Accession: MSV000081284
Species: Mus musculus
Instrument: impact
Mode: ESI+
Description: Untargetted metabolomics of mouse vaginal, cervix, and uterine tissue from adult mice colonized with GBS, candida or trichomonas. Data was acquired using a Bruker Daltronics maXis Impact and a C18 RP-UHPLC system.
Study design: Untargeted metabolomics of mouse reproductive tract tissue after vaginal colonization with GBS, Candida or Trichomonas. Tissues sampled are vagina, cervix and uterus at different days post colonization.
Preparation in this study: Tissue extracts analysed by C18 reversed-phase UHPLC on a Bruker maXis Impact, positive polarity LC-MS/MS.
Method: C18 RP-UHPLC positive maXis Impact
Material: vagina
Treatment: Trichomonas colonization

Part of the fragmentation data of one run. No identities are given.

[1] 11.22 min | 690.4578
<mzs>216.9230 226.9534 667.4611 667.7958 668.1296 668.4632 668.7992 669.1317</mzs>
<intensities>2 4 92 100 68 28 14 3</intensities>

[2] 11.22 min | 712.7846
<mzs>158.9658 216.9245 226.9539 265.9670 667.4605 667.7952 668.1328 668.4631 668.8090 692.9614 693.2063 693.7169 710.8173 711.1495</mzs>
<intensities>9 6 14 8 99 100 65 32 9 6 7 6 36 31</intensities>

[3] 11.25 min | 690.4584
<mzs>226.9521 667.4609 667.7949 668.1303 668.4631 668.7992 669.1324</mzs>
<intensities>3 92 100 64 30 11 4</intensities>

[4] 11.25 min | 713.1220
<mzs>158.9663 226.9532 265.9648 667.4603 667.7958 668.1298 668.4666 668.8000 675.4977 687.1390 693.2190 710.8132 711.1503 711.4818</mzs>
<intensities>5 8 5 98 100 64 33 19 4 5 5 21 25 27</intensities>

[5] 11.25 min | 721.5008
<mzs>158.9655 226.9507 243.9412 419.2563 667.4625 667.7965 668.1302 668.4645 668.7991 675.4993 676.4320 676.5009 677.5084 719.5193</mzs>
<intensities>6 23 3 15 47 58 35 15 4 100 5 49 12 12</intensities>

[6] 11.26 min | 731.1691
<mzs>158.9629 226.9534 265.9678 362.9250 667.4582 667.7903 668.1298 710.8212 711.1426 711.4846 728.5062 729.4872 729.5516 731.1700</mzs>
<intensities>8 54 12 9 21 15 11 10 11 6 8 9 7 100</intensities>

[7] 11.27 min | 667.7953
<mzs>667.1290 667.4604 667.6660 667.7953 668.1296</mzs>
<intensities>1 89 1 100 67</intensities>

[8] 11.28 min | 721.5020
<mzs>158.9660 226.9542 243.9447 419.2574 667.4620 667.7964 668.1306 668.4672 669.1371 675.4979 676.5031 677.5057 719.5176 721.4995</mzs>
<intensities>6 23 5 15 60 60 39 15 4 100 39 8 13 4</intensities>

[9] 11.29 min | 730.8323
<mzs>158.9648 226.9535 255.9357 265.9594 667.4656 667.7964 668.1315 668.4659 675.5002 710.8208 711.1397 727.4403 728.5187 730.8356</mzs>
<intensities>13 74 9 17 21 28 18 13 15 9 11 8 9 100</intensities>

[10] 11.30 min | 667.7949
<mzs>667.1096 667.4601 667.7947 668.1290</mzs>
<intensities>1 88 100 67</intensities>

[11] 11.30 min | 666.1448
<mzs>158.9643 226.9538 380.2496 389.2531 409.2701 438.2943 447.2939 467.3117 496.3346 505.3364 563.3812 621.4182 663.4653 664.4707</mzs>
<intensities>41 87 44 64 77 74 80 58 65 66 44 64 100 56</intensities>

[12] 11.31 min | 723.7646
<mzs>226.9538 265.9659 419.2545 667.4601 667.7932 668.1286 668.4670 675.4991 676.5015 677.5003 685.4394 686.4438 720.5224 722.2281</mzs>
<intensities>19 7 14 100 73 69 26 74 28 5 72 19 5 6</intensities>
